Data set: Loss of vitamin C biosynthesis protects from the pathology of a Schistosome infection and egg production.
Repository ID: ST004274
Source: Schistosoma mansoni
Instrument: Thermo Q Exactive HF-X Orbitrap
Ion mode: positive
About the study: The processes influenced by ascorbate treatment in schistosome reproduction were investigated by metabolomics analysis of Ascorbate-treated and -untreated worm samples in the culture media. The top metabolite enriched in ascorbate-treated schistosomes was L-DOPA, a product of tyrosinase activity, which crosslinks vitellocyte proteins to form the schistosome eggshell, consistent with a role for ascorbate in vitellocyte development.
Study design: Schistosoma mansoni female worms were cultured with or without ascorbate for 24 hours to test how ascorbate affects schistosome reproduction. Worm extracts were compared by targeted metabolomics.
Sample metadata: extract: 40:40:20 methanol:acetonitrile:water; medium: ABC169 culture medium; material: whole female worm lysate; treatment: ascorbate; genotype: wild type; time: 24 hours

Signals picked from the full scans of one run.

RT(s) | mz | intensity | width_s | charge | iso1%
77 | 426.357 | 1.6e6 | 6 | - | -
77 | 156.102 | 1.3e6 | 11 | - | -
77 | 202.143 | 1.3e6 | 6 | - | -
77 | 300.471 | 1.3e6 | 15 | - | -
77 | 166.072 | 1.2e6 | 9 | - | -
77 | 93.057 | 1.1e6 | 10 | - | -
77 | 165.078 | 1.1e6 | 9 | - | -
77 | 300.289 | 1.0e6 | 8 | - | -
77 | 204.122 | 1.0e6 | 7 | - | -
77 | 179.081 | 9.5e5 | 10 | - | -
78 | 628.597 | 2.6e6 | 3 | - | -
78 | 245.186 | 2.6e6 | 5 | - | -
78 | 606.448 | 2.6e6 | 6 | - | -
78 | 673.526 | 2.5e6 | 5 | - | -
78 | 231.170 | 2.5e6 | 7 | - | -
78 | 233.149 | 2.4e6 | 3 | - | -
78 | 108.080 | 2.2e6 | 5 | - | -
78 | 225.398 | 2.2e6 | 17 | - | -
78 | 114.091 | 1.9e6 | 31 | - | -
78 | 274.273 | 1.7e6 | 5 | - | -
78 | 506.358 | 1.6e6 | 5 | - | -
78 | 139.058 | 1.5e6 | 10 | - | -
78 | 608.463 | 1.5e6 | 7 | - | -
78 | 436.354 | 1.3e6 | 6 | - | -
79 | 573.303 | 1.6e6 | 3 | - | -
79 | 226.179 | 1.6e6 | 10 | - | -
81 | 124.087 | 7.5e5 | 3 | - | -
82 | 131.117 | 1.3e6 | 9 | - | -
82 | 243.206 | 1.1e6 | 27 | - | -
82 | 189.123 | 6.5e5 | 17 | - | -
82 | 130.086 | 5.7e5 | 10 | - | -
82 | 165.091 | 3.6e5 | 22 | - | -
85 | 136.061 | 1.7e6 | 30 | - | -
85 | 425.135 | 7.3e5 | 22 | - | -
85 | 241.154 | 6.9e5 | 7 | - | -
85 | 186.123 | 3.9e5 | 8 | - | -
85 | 892.694 | 3.7e5 | 5 | - | -
85 | 200.237 | 2.9e5 | 9 | - | -
85 | 747.607 | 2.8e5 | 14 | - | -
85 | 369.181 | 2.3e5 | 8 | - | -
